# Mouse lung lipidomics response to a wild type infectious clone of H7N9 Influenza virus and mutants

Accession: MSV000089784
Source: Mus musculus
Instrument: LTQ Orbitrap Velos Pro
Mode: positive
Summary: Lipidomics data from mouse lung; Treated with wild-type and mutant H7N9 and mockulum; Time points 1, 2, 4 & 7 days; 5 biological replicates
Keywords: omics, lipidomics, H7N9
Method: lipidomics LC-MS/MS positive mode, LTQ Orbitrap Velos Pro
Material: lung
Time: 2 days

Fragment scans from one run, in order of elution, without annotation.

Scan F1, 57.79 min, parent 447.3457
- (289.1144,100)
- (141.0487,75)
- (307.1818,35)
- (85.0907,18)
- (99.0876,16)
- (431.0818,9)
- (288.1718,6)
- (148.9658,5)

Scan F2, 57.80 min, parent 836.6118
- (651.6312,100)
- (184.0484,99)
- (776.6062,45)
- (777.6165,19)
- (778.6541,11)
- (652.5878,8)
- (447.1490,5)
- (355.0911,5)
- (371.1352,4)
- (357.1339,4)

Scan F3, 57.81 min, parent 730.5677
- (589.6210,100)
- (392.3086,33)
- (391.3074,32)
- (712.6299,21)
- (390.3306,20)
- (365.2913,16)
- (393.3236,16)
- (366.3127,14)
- (364.2950,12)
- (394.3154,10)

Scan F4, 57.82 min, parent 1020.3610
- (1002.8298,100)
- (977.0801,96)
- (1004.0331,77)
- (975.6783,76)
- (986.6580,64)
- (498.3719,58)
- (823.8794,55)
- (373.1414,42)
- (962.2148,41)
- (786.5027,41)

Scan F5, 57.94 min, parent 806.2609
- (237.0787,100)
- (184.0729,27)
- (239.0754,26)
- (238.0793,25)
- (311.0978,6)

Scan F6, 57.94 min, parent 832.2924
- (649.5148,100)
- (184.0730,82)
- (146.9817,43)
- (627.5317,14)
- (773.5039,13)
- (355.0692,10)
- (341.3056,8)
- (648.5652,8)
- (237.0783,6)
- (489.2362,4)

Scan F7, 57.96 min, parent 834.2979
- (775.6024,100)
- (774.6323,24)
- (651.6119,18)
- (184.0400,12)
- (355.0595,6)
- (776.3508,5)
- (649.6107,5)
- (371.1046,4)
- (445.1187,4)

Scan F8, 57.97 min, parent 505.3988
- (487.4036,100)
- (460.4320,58)
- (283.0375,39)
- (488.3339,37)
- (447.2420,21)
- (496.7461,17)
- (417.1712,17)
- (281.0652,16)
- (445.4590,13)
- (489.2468,12)

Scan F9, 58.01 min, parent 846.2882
- (705.6089,100)
- (787.6470,32)
- (183.9487,11)
- (661.6942,8)
- (786.6399,8)
- (663.6605,7)
- (827.9082,5)
- (828.7075,4)
- (704.6914,4)

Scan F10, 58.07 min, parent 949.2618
- (931.0067,100)
- (931.9397,61)
- (890.5470,51)
- (742.2324,46)
- (809.6582,37)
- (569.6747,33)
- (577.2000,29)
- (889.7305,27)
- (746.7463,26)
- (837.5806,25)

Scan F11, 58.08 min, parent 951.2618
- (889.8505,100)
- (933.9081,98)
- (891.6573,91)
- (712.4272,73)
- (639.8436,60)
- (802.2950,59)
- (549.0342,54)
- (921.5905,42)
- (892.3677,39)
- (254.2417,39)

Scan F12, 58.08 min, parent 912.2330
- (357.0667,100)
- (355.0693,81)
- (356.0698,69)
- (358.0675,44)
- (361.0261,35)
- (301.0581,33)
- (285.0081,31)
- (359.0318,27)
- (287.0054,27)
- (299.0608,27)
